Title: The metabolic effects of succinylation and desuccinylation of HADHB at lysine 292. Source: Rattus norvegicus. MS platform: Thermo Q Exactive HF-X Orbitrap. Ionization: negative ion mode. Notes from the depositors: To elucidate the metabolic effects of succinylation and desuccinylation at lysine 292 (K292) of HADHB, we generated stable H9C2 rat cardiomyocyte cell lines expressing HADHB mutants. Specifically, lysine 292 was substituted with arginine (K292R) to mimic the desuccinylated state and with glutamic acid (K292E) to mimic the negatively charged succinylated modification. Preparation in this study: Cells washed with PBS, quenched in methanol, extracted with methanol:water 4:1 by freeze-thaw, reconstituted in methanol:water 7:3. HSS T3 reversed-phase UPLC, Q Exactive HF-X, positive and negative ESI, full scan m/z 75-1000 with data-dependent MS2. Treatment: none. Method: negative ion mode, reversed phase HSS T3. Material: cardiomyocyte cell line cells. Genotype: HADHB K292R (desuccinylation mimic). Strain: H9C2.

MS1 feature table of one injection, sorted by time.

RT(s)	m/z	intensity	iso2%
198	535.0801	5.7e5	-
198	165.0546	5.5e5	-
198	186.8829	5.4e5	-
198	251.0298	5.1e5	-
199	231.0807	6.9e6	5
199	213.0740	1.5e6	-
199	267.0571	5.9e5	-
199	185.0912	5.1e5	-
199	125.0234	2.6e6	-
199	784.1456	2.0e6	-
199	197.0929	1.7e6	-
199	267.0035	5.6e5	-
199	289.0859	5.4e5	-
200	189.0288	9.6e5	-
200	291.0477	7.2e5	-
200	286.5219	6.0e5	-
200	199.8043	5.0e5	-
201	268.1167	5.3e5	-
202	277.0172	1.6e6	-
202	193.0063	1.3e6	-
202	222.0892	8.9e5	-
202	185.0272	6.7e5	-
203	172.0970	3.6e6	-
203	338.0477	5.6e5	-
204	467.2055	1.0e6	-
204	110.8979	5.2e5	-
205	391.5705	3.0e6	-
205	436.1208	1.8e6	-
205	561.3128	1.3e6	-
205	537.2663	8.2e5	-
205	431.2284	8.0e5	-
205	759.1804	6.3e5	-
205	468.1443	5.7e5	-
205	240.1241	5.7e6	-
205	372.0870	4.9e6	-
205	394.0697	2.7e6	-
205	134.8641	2.5e6	-
205	202.1072	2.3e6	-
205	379.0837	1.6e6	-
205	416.0528	1.6e6	-
205	153.0180	1.2e6	-
205	332.0696	1.2e6	-
205	378.0948	9.1e5	-
205	356.0489	8.2e5	-
205	339.0676	7.3e5	-
205	310.0886	6.9e5	-
206	354.0511	1.9e6	-
206	252.1032	8.7e5	-
206	418.1647	6.0e5	-
206	412.0105	5.2e5	-
207	132.8666	2.0e6	-
208	479.1950	1.1e6	-
208	463.1933	5.5e5	-
208	83.0241	2.0e6	-
208	109.0396	1.2e6	-
208	321.0949	5.2e5	-
209	229.0540	1.5e6	-
209	179.0341	1.5e6	-
209	138.0553	9.8e5	-
209	508.1387	8.4e5	-
209	456.0909	5.7e5	-
209	301.0469	5.7e5	-
210	410.5634	2.6e6	-
210	385.1294	1.0e6	-
210	863.4650	9.6e5	-
211	439.0754	2.4e6	-
211	96.9625	5.2e5	-
211	241.0717	5.2e5	-
211	449.0775	3.2e6	-
211	462.1891	2.3e6	-
211	288.1270	1.3e6	-
211	508.1451	1.2e6	-
211	94.0286	6.0e5	-
211	274.1269	5.9e5	-
212	409.0589	2.5e6	-
212	455.0933	1.5e6	-
212	387.0794	1.2e6	-
212	137.0707	1.1e6	-
212	76.7769	1.1e6	-
212	706.3902	9.3e5	-
212	117.0335	7.1e5	-
212	725.1890	5.6e5	-
213	199.0968	5.9e6	-
213	244.9844	9.1e5	-
213	602.7967	7.2e5	-
213	706.3197	7.2e5	-
213	488.9988	5.2e5	-
214	127.0754	3.8e6	-
214	329.0950	3.2e6	-
214	273.1246	3.0e6	-
214	431.0402	1.6e6	-
214	493.0408	1.3e6	-
214	255.0520	1.1e6	-
214	76.7796	6.8e5	-
214	450.0795	6.6e5	-
214	703.2065	6.1e5	-
214	257.2386	5.5e5	-
214	253.0725	5.3e5	-
214	285.1035	5.0e5	-
214	471.0612	3.1e6	-
